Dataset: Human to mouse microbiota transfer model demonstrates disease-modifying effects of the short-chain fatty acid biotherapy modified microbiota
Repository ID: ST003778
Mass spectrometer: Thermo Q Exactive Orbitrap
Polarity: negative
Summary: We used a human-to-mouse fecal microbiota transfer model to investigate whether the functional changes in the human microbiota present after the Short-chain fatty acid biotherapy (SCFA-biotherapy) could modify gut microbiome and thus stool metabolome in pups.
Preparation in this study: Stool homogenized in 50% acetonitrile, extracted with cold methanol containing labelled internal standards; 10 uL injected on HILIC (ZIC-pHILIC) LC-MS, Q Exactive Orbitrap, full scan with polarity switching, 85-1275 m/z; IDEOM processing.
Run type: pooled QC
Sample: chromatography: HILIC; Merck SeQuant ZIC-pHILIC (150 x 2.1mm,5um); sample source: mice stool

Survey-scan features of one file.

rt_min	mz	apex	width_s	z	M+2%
12.83	129.019	2.1e6	27	-	-
12.83	258.182	9.7e5	19	-	-
12.83	398.074	9.1e5	23	-	-
12.83	299.087	7.9e5	15	-	-
12.83	194.043	7.8e5	29	-	-
12.85	190.072	2.2e6	23	1	-
12.85	154.062	9.8e5	29	-	-
12.86	167.013	2.5e6	13	-	-
12.86	207.051	2.0e6	30	1	-
12.86	246.061	9.2e5	21	-	-
12.86	343.103	4.0e5	56	-	-
12.86	126.905	2.8e5	19	-	-
12.86	269.046	2.8e5	79	-	-
12.88	197.068	4.6e5	17	-	-
12.88	325.115	3.8e5	25	-	-
12.88	360.141	3.4e5	29	-	-
12.88	328.102	3.2e5	32	-	-
12.89	217.046	2.6e6	17	1	-
12.89	154.014	1.7e6	25	1	-
12.89	162.077	1.1e6	16	-	-
12.89	284.076	5.7e5	75	-	-
12.89	273.121	4.3e5	20	-	-
12.89	311.077	3.8e5	23	-	-
12.89	144.030	3.2e5	32	-	-
12.91	224.067	4.5e5	15	-	-
12.91	315.203	4.1e5	21	-	-
12.91	159.030	4.0e5	44	-	-
12.91	118.051	3.5e5	23	-	-
12.91	87.009	2.8e5	11	-	-
12.91	344.098	2.7e5	62	-	-
12.92	405.070	1.7e6	96	-	-
12.92	245.114	1.6e6	65	-	-
12.92	110.025	5.2e5	24	-	-
12.92	348.080	3.6e5	16	-	-
12.94	220.119	2.4e6	13	1	-
12.94	158.118	1.6e6	13	1	-
12.94	319.115	8.1e5	27	1	-
12.94	307.097	6.1e5	23	-	-
12.94	148.077	5.0e5	16	-	-
12.94	99.045	4.6e5	13	-	-
12.94	285.061	4.5e5	34	-	-
12.94	368.098	3.2e5	28	-	-
12.94	255.062	3.1e5	14	-	-
12.95	327.132	3.0e5	20	-	-
12.97	253.093	1.5e6	28	-	-
12.97	284.044	1.3e6	17	-	-
12.97	113.035	1.1e6	19	-	-
12.97	289.070	3.4e5	22	-	-
12.98	239.056	8.9e5	19	-	-
12.98	206.103	4.8e5	10	-	-
12.98	222.098	4.3e5	12	-	-
13.00	167.021	1.9e6	14	-	-
13.00	288.121	1.1e6	45	-	-
13.00	213.088	1.0e6	43	-	-
13.00	185.012	9.3e5	13	-	-
13.00	281.066	5.1e5	40	-	-
13.00	363.187	4.4e5	14	-	-
13.00	259.093	4.4e5	29	-	-
13.00	442.156	2.8e5	29	-	-
13.01	267.072	2.6e6	53	-	-
13.01	132.066	5.6e5	13	-	-
13.01	232.093	5.0e5	45	-	-
13.01	359.090	4.6e5	15	-	-
13.01	419.141	4.6e5	9	-	-
13.01	144.103	4.4e5	12	-	-
13.01	241.071	2.7e5	57	-	-
13.03	152.996	7.9e5	13	-	-
13.03	343.031	7.3e5	15	-	-
13.03	328.133	6.7e5	14	-	-
13.03	545.171	5.9e5	22	-	-
13.03	492.183	4.1e5	23	-	-
13.03	165.026	3.2e5	17	-	-
13.03	469.168	3.0e5	15	-	-
13.03	242.041	2.8e5	24	-	-
13.04	94.980	1.9e6	14	-	-
13.04	123.056	3.9e5	23	-	-
13.04	276.054	3.0e5	21	-	-
13.06	362.183	2.2e6	18	-	-
13.06	197.045	1.9e6	20	-	-
13.06	202.049	1.7e6	16	-	-
13.06	282.109	1.4e6	23	1	-
13.06	239.077	9.1e5	26	-	-
13.06	204.051	8.3e5	17	-	-
13.06	345.106	4.8e5	21	-	-
13.06	213.007	3.9e5	35	-	-
13.06	468.172	3.7e5	50	-	-
13.06	230.114	3.4e5	19	-	-
13.07	237.040	2.1e6	16	1	-
13.07	428.142	1.2e6	33	-	-
13.07	190.094	9.9e5	17	-	-
13.07	145.062	6.2e5	23	-	-
13.07	323.055	3.0e5	15	-	-
13.09	258.073	1.0e6	18	-	-
13.09	229.083	6.4e5	95	-	-
13.09	386.131	3.4e5	24	-	-
13.10	202.072	2.1e6	65	-	-
13.10	258.109	1.4e6	15	-	-
13.10	165.055	4.7e5	25	-	-
13.10	159.066	4.5e5	46	-	-
13.10	211.001	3.1e5	13	-	-
13.10	211.028	3.1e5	15	-	-
13.10	279.135	2.7e5	13	-	-
13.12	242.067	1.2e6	50	-	-
13.12	275.076	6.2e5	31	-	-
13.12	89.024	5.2e5	24	-	-
13.12	246.044	3.7e5	26	-	-
13.12	377.108	3.3e5	18	-	-
13.12	220.061	2.8e5	20	-	-
13.13	226.072	6.3e5	49	-	-
13.13	539.103	3.1e5	36	-	-
13.13	401.072	3.0e5	43	-	-
13.13	273.073	2.7e5	26	-	-
13.15	429.148	4.3e5	24	-	-
13.15	161.056	4.1e5	35	-	-
13.16	201.040	1.9e6	17	-	-
13.16	296.086	3.4e5	26	-	-
13.18	182.997	1.4e6	21	-	-
13.18	202.083	5.6e5	22	-	-
13.18	279.072	5.2e5	31	-	-
13.19	234.062	5.7e5	22	-	-
13.19	401.168	3.0e5	6	-	-
13.19	338.110	2.9e5	24	-	-
13.19	306.091	2.9e5	23	-	-
13.21	164.039	1.2e6	17	-	-
13.21	210.044	5.8e5	16	-	-
13.21	293.045	4.7e5	11	-	-
13.21	253.082	3.3e5	19	-	-
13.21	198.051	2.7e5	25	-	-
13.21	297.083	2.7e5	40	-	-
13.22	244.046	1.2e6	15	-	-
13.22	411.058	3.8e5	15	-	-
13.22	397.161	3.3e5	17	-	-
13.24	403.103	5.4e5	16	-	-
13.24	677.213	5.0e5	18	-	-
13.24	272.173	4.3e5	17	-	-
13.25	634.105	3.4e5	15	-	-
13.25	256.059	3.3e5	20	-	-
13.27	173.093	9.3e5	22	-	-
13.27	383.069	6.0e5	21	-	-
13.27	314.071	2.9e5	24	-	-
13.29	385.093	5.0e5	18	-	-
13.29	299.137	4.6e5	18	-	-
13.29	335.123	3.2e5	11	-	-
13.29	328.116	2.8e5	25	-	-
13.30	232.082	1.4e6	86	1	-
13.30	256.094	9.7e5	26	-	-
13.30	285.109	6.2e5	34	-	-
13.30	287.089	2.8e5	26	-	-
13.32	209.045	6.5e5	47	-	-
13.32	311.099	3.9e5	82	-	-
13.32	248.087	2.7e5	6	-	-
13.33	201.124	5.2e5	16	-	-
13.33	87.009	3.7e5	19	-	-
13.35	174.077	1.6e6	20	-	-
13.35	244.166	7.4e5	16	-	-
13.35	285.085	4.5e5	36	-	-
13.35	165.029	3.0e5	21	-	-
13.36	318.130	2.3e6	39	1	-
13.36	189.077	7.4e5	41	-	-
13.36	221.012	6.1e5	16	-	-
13.36	593.150	3.6e5	18	-	-
13.36	401.167	2.9e5	12	-	-
13.38	426.126	2.0e6	22	-	-
13.39	137.987	4.7e5	14	-	-
13.39	225.060	4.2e5	43	-	-
13.39	289.092	2.8e5	19	-	-
13.41	295.103	1.5e6	52	1	-
13.41	251.056	1.4e6	21	-	-
13.41	245.078	5.3e5	27	-	-
13.41	115.004	5.1e5	23	-	-
13.41	208.025	3.5e5	13	-	-
13.41	224.093	2.8e5	16	-	-
13.42	247.082	2.8e6	23	1	-
13.42	334.078	1.5e6	32	1	-
13.42	207.030	1.1e6	16	-	-
13.42	278.088	6.0e5	37	-	-
13.42	427.127	4.3e5	20	-	-
13.42	330.081	3.9e5	29	-	-
13.42	345.142	3.9e5	38	-	-
13.42	194.032	3.7e5	17	-	-
13.44	440.255	1.3e6	46	-	-
13.44	368.045	6.2e5	19	1	-
13.44	327.117	4.5e5	24	-	-
13.44	264.054	3.7e5	36	-	-
13.45	238.072	2.1e6	15	-	-
13.45	364.049	1.2e6	23	1	65
13.45	405.048	9.9e5	18	1	-
13.45	809.255	4.1e5	20	-	-
13.45	234.044	4.0e5	35	-	-
13.47	194.082	4.0e5	17	-	-
13.47	236.057	4.0e5	32	-	-
13.47	434.225	2.9e5	22	-	-
13.48	418.146	1.0e6	32	1	-
13.48	333.028	4.5e5	37	-	-
13.48	87.009	3.6e5	15	-	-
13.48	441.258	3.5e5	46	-	-
13.50	224.020	5.3e5	20	-	-
13.51	285.128	5.9e5	16	-	-
13.51	274.056	4.9e5	26	-	-
13.51	351.039	3.4e5	23	-	-
13.51	175.072	3.2e5	23	-	-
13.53	235.046	5.8e5	26	-	-
13.53	326.087	3.0e5	22	-	-
13.54	226.083	9.7e5	15	-	-
13.54	220.082	8.3e5	25	-	-
13.54	355.149	6.5e5	14	-	-
13.54	377.122	3.8e5	8	-	-
13.54	321.168	3.7e5	17	-	-
13.54	306.106	2.9e5	15	-	-
13.56	241.130	1.1e6	19	-	-
13.56	163.025	8.4e5	18	-	-
13.56	271.130	7.5e5	19	-	-
13.56	329.147	2.8e5	15	-	-
13.57	187.061	1.0e6	41	-	-
13.57	273.146	7.2e5	16	-	-
13.57	941.297	3.4e5	16	-	-
13.57	356.156	3.1e5	18	-	-
13.59	363.166	1.1e6	18	1	-
13.59	195.008	5.8e5	14	-	-
13.59	191.067	4.2e5	26	-	-
13.59	405.151	4.1e5	46	-	-
13.61	212.056	1.6e6	35	-	-
13.61	252.062	7.3e5	33	-	-
13.61	243.062	5.5e5	19	-	-
13.61	377.118	3.7e5	23	-	-
13.62	303.061	6.0e5	19	-	-
13.64	276.128	6.5e5	19	-	-
13.65	301.104	2.8e6	26	-	-
13.65	318.065	3.5e5	25	-	-
13.65	217.017	3.1e5	22	-	-
13.65	266.069	3.0e5	28	-	-
13.65	217.035	2.9e5	25	-	-
13.68	94.980	2.1e6	5	-	-
13.68	160.061	7.4e5	37	-	-
13.68	238.083	5.9e5	35	-	-
13.68	358.055	5.5e5	20	-	-
13.68	456.174	4.1e5	23	-	-
13.70	286.105	1.1e6	33	-	-
13.70	154.018	6.5e5	20	-	-
13.70	222.019	4.3e5	17	-	-
13.70	355.114	4.1e5	15	-	-
13.70	302.107	2.8e5	24	-	-
13.71	228.037	3.4e5	20	-	-
13.71	148.061	3.2e5	18	-	-
13.71	152.986	2.9e5	16	-	-
13.73	122.057	3.1e5	8	-	-
13.73	299.041	3.0e5	22	-	-
13.73	122.085	2.7e5	11	-	-
13.73	212.067	2.7e5	32	-	-
13.74	167.065	1.3e6	18	-	-
13.74	107.049	3.6e5	18	-	-
13.74	250.045	3.5e5	21	-	-
13.74	373.135	2.8e5	18	-	-
13.76	333.131	6.1e5	13	-	-
13.76	94.029	4.2e5	48	-	-
13.76	662.101	4.1e5	17	-	-
13.77	272.089	1.6e6	28	1	-
13.77	182.057	5.4e5	23	-	-
13.77	219.087	3.5e5	38	-	-
13.77	123.069	3.3e5	16	-	-
13.77	186.575	3.1e5	22	-	-
13.77	184.993	3.1e5	14	-	-
13.77	163.040	2.8e5	21	-	-
13.79	347.059	4.0e5	13	-	-
13.79	175.044	3.5e5	15	-	-
13.80	374.157	6.2e5	31	-	-
13.80	197.012	4.4e5	19	-	-
13.80	288.083	3.4e5	33	-	-
13.80	373.161	3.2e5	31	-	-
13.80	258.073	2.9e5	18	-	-
13.80	277.105	2.7e5	20	-	-
13.82	275.089	9.2e5	70	-	-
13.82	339.093	6.0e5	40	-	-
13.82	409.135	4.8e5	22	-	-
13.82	152.035	4.2e5	24	-	-
13.82	218.078	2.9e5	35	-	-
13.83	327.087	9.6e5	23	-	-
13.83	203.104	6.9e5	16	-	-
13.83	186.052	2.7e5	26	-	-
13.85	239.115	1.3e6	16	1	-
13.85	263.060	8.3e5	51	-	-
13.85	343.061	4.1e5	17	-	-
13.86	280.104	1.1e6	29	-	-
13.86	196.025	9.7e5	21	-	-
13.86	516.101	2.8e5	15	-	-
13.88	250.093	1.4e6	58	-	-
13.88	296.077	9.9e5	23	-	-
13.88	206.067	4.2e5	21	-	-
13.88	192.023	3.3e5	17	-	-
13.88	350.158	2.7e5	18	-	-
13.89	230.013	2.8e6	20	1	4
13.89	270.109	2.3e6	18	1	-
13.89	258.061	2.3e6	33	-	-
13.89	360.142	4.8e5	48	-	-
13.89	190.072	4.7e5	18	-	-
13.89	459.172	2.7e5	24	-	-
13.91	193.072	1.0e6	17	1	-
13.94	415.180	6.8e5	24	-	-
13.97	224.067	1.2e6	16	1	-
13.97	242.115	3.0e5	16	-	-
14.02	181.072	1.2e6	23	-	-
14.02	126.530	3.8e5	23	-	-
14.03	244.166	3.0e5	13	-	-
14.05	237.061	9.7e5	61	-	-
14.05	341.134	4.7e5	24	-	-
14.05	371.158	4.6e5	37	-	-
14.05	335.092	3.0e5	24	-	-
14.05	247.130	2.9e5	13	-	-
14.06	394.125	2.9e5	22	-	-
14.06	161.999	2.8e5	14	-	-
14.08	176.056	1.3e6	27	-	-
14.08	333.028	8.2e5	17	1	-
14.08	414.198	5.7e5	18	-	-
14.09	203.067	2.6e6	32	1	-
14.09	202.036	7.8e5	34	-	-
14.09	318.096	6.5e5	12	-	-
14.09	285.028	3.2e5	17	-	-
14.11	306.092	7.0e5	33	-	-
14.12	222.098	7.3e5	24	-	-
14.12	210.077	3.7e5	26	-	-
14.14	248.077	1.2e6	62	-	-
14.14	190.051	7.5e5	21	-	-
14.14	385.093	6.8e5	20	1	-
14.14	261.109	6.6e5	29	-	-
14.14	223.109	5.7e5	13	-	-
14.14	243.018	5.6e5	49	-	-
14.14	313.056	4.8e5	25	-	-
14.14	472.158	4.7e5	18	-	-
14.14	467.140	3.0e5	78	-	-
14.15	335.146	6.0e5	17	-	-
14.15	217.119	3.4e5	17	-	-
14.17	209.066	5.0e5	44	-	-
14.17	295.130	4.8e5	16	-	-
14.17	251.140	3.0e5	12	-	-
14.18	231.098	1.1e6	48	-	-
14.18	267.098	7.6e5	14	1	-
14.20	157.014	6.1e5	30	-	-
14.20	283.105	2.7e5	27	-	-
14.21	281.125	1.3e6	17	-	-
14.21	288.120	1.2e6	16	1	-
14.21	311.122	4.9e5	16	-	-
14.21	158.046	3.6e5	26	-	-
14.24	269.114	9.8e5	18	-	-
14.24	203.056	6.3e5	39	-	-
14.24	174.077	5.1e5	38	-	-
14.24	262.040	3.1e5	63	-	-
14.24	424.183	2.7e5	20	-	-
14.26	293.099	1.5e6	23	-	-
14.26	207.992	1.4e6	17	-	-
14.26	90.971	9.9e5	120	-	-
14.26	329.030	7.9e5	15	1	-
14.26	314.086	5.8e5	21	-	-
14.26	164.011	4.8e5	15	-	-
14.28	319.115	7.2e5	20	1	-
14.28	275.054	3.0e5	16	-	-
14.29	509.093	5.9e5	17	-	-
14.31	377.168	4.7e5	20	-	-
14.31	344.005	4.6e5	11	-	-
14.32	487.305	1.3e6	22	1	37
14.32	471.183	2.7e5	13	-	-
14.32	295.092	2.7e5	16	-	-
14.34	218.067	2.4e6	52	-	-
14.34	274.129	8.9e5	19	-	-
14.34	392.194	5.7e5	17	-	-
14.34	245.043	5.5e5	17	-	-
14.34	237.124	4.1e5	17	-	-
14.34	401.120	3.8e5	23	-	-
14.34	171.030	3.6e5	35	-	-
14.34	428.167	3.2e5	24	-	-
14.35	98.967	9.2e5	16	-	-
14.35	131.046	4.0e5	20	-	-
14.37	329.103	1.2e6	24	1	-
14.37	485.150	3.4e5	45	-	-
14.37	237.007	3.2e5	17	-	-
14.37	382.198	3.0e5	22	-	-
14.37	231.071	2.9e5	19	-	-
14.37	335.104	2.7e5	12	-	-
14.38	96.970	2.2e6	17	-	-
14.38	89.024	9.2e5	7	-	-
14.38	85.029	3.3e5	91	-	-
14.40	328.089	1.1e6	18	-	-
14.40	144.066	1.1e6	32	-	-
14.40	320.044	7.8e5	28	-	-
14.40	289.069	4.1e5	16	-	-
14.40	300.139	3.8e5	14	-	-
14.40	254.078	3.4e5	25	-	-
14.41	250.039	4.2e5	25	-	-
14.41	288.071	2.8e5	22	-	-
14.41	414.161	2.7e5	51	-	-
14.43	230.067	2.8e6	51	-	-
14.43	464.215	3.0e5	19	-	-
14.44	94.980	2.7e6	44	-	-
14.44	194.032	4.6e5	17	-	-
14.44	182.057	4.0e5	15	-	-
14.46	389.072	2.7e6	19	1	-
14.46	187.025	6.2e5	18	-	-
14.46	253.093	4.1e5	18	-	-
14.46	201.124	3.8e5	22	-	-
14.46	87.009	3.6e5	32	-	-
14.46	146.036	3.5e5	13	-	-
